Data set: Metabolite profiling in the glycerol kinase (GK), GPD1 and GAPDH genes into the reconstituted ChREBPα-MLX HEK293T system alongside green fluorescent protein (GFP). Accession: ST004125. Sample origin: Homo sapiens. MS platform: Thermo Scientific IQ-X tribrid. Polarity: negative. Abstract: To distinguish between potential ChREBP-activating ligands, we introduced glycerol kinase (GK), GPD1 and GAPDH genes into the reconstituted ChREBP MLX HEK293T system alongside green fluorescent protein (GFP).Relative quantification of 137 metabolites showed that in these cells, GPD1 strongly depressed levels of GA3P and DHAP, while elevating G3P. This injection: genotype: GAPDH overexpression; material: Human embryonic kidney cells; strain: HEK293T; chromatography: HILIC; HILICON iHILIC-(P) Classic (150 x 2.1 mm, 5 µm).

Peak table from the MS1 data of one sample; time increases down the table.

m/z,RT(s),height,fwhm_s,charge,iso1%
145.062,526,1.1e5,22,-,-
174.041,526,9.5e4,14,-,-
134.895,526,2.2e4,8,-,-
181.072,526,1.8e4,64,-,-
119.976,526,1.7e4,6,-,-
122.976,526,1.6e4,8,-,-
303.048,526,1.5e4,8,-,-
245.043,526,1.5e4,8,-,-
154.975,526,1.5e4,12,-,-
356.999,527,1.7e5,6,1,6
429.020,527,1.3e5,6,-,-
519.051,527,1.2e5,6,-,-
158.082,527,1.2e5,13,1,6
202.072,527,1.1e5,14,1,9
228.051,527,9.7e4,11,1,10
338.988,527,7.2e4,8,-,-
265.148,527,6.8e4,12,-,-
134.925,527,2.9e4,28,-,-
200.986,527,2.7e4,12,-,-
506.091,527,2.6e4,6,-,-
358.947,527,2.5e4,6,-,-
416.060,527,1.8e4,9,-,-
167.997,527,1.7e4,8,-,-
383.113,529,1.2e5,6,1,14
339.123,529,1.5e4,6,-,-
112.040,530,1.0e5,39,1,5
226.996,530,7.9e4,8,-,-
225.985,530,3.9e4,8,-,-
96.009,530,3.9e4,13,-,-
261.038,530,2.9e4,8,-,-
266.088,530,2.5e4,9,-,-
148.044,530,2.3e4,11,-,-
275.088,530,1.7e4,8,-,-
136.007,530,1.7e4,6,-,-
168.981,532,7.7e4,9,-,-
241.012,532,4.2e4,9,-,-
194.906,532,2.4e4,6,-,-
454.571,534,6.9e4,9,-,-
455.073,534,1.9e4,8,-,-
171.041,534,1.3e4,9,-,-
348.087,534,1.3e4,6,-,-
259.016,535,1.1e5,6,1,7
449.152,535,7.9e4,6,1,18
481.084,535,7.6e4,6,-,-
243.042,535,6.4e4,8,-,-
179.020,535,6.2e4,8,-,-
147.030,535,5.5e4,14,-,-
86.025,535,4.5e4,30,-,-
356.993,535,4.4e4,6,-,-
443.127,535,3.2e4,6,-,-
910.150,535,3.1e4,8,1,40
465.109,535,3.0e4,6,1,37
258.038,535,2.8e4,11,-,-
445.053,535,2.4e4,8,-,-
341.019,535,2.1e4,9,-,-
286.015,535,1.7e4,8,-,-
454.969,535,1.6e4,8,-,-
344.110,535,1.6e4,6,-,-
499.047,535,1.5e4,6,-,-
116.900,535,1.4e4,23,-,-
358.125,535,1.4e4,8,-,-
94.983,535,1.4e4,16,-,-
112.055,535,1.4e4,12,-,-
236.988,535,1.2e4,9,-,-
188.056,537,6.5e4,6,1,23
270.038,537,4.9e4,9,-,-
221.050,537,3.7e4,12,-,-
535.036,537,3.5e4,8,-,-
391.058,537,3.3e4,8,-,-
260.125,537,1.3e4,9,-,-
276.980,537,1.3e4,9,-,-
294.083,537,1.2e4,6,-,-
489.993,538,6.0e4,9,1,14
76.988,538,5.8e4,12,-,-
478.096,538,4.9e4,6,-,-
106.041,538,3.1e4,8,-,-
83.025,538,2.5e4,8,-,-
453.075,538,2.0e4,8,-,-
168.997,538,1.5e4,9,-,-
274.141,538,1.4e4,14,-,-
241.059,540,1.2e5,9,1,6
246.968,540,6.8e4,11,-,-
150.980,540,4.1e4,11,-,-
228.957,540,2.2e4,12,-,-
324.945,540,1.7e4,9,-,-
511.962,540,1.6e4,8,1,20
268.916,541,9.0e4,8,1,12
266.967,541,1.4e4,9,-,-
429.019,541,1.4e4,8,-,-
459.030,541,1.4e4,8,-,-
325.071,543,4.4e4,8,-,-
435.145,543,1.8e4,6,-,-
282.020,544,2.0e5,8,2,19
319.043,544,1.4e5,6,1,9
121.041,544,1.3e5,162,-,-
98.967,544,1.2e5,55,-,-
345.034,544,1.0e5,8,1,8
205.035,544,9.3e4,8,1,8
80.965,544,8.8e4,41,-,-
603.003,544,7.3e4,9,1,19
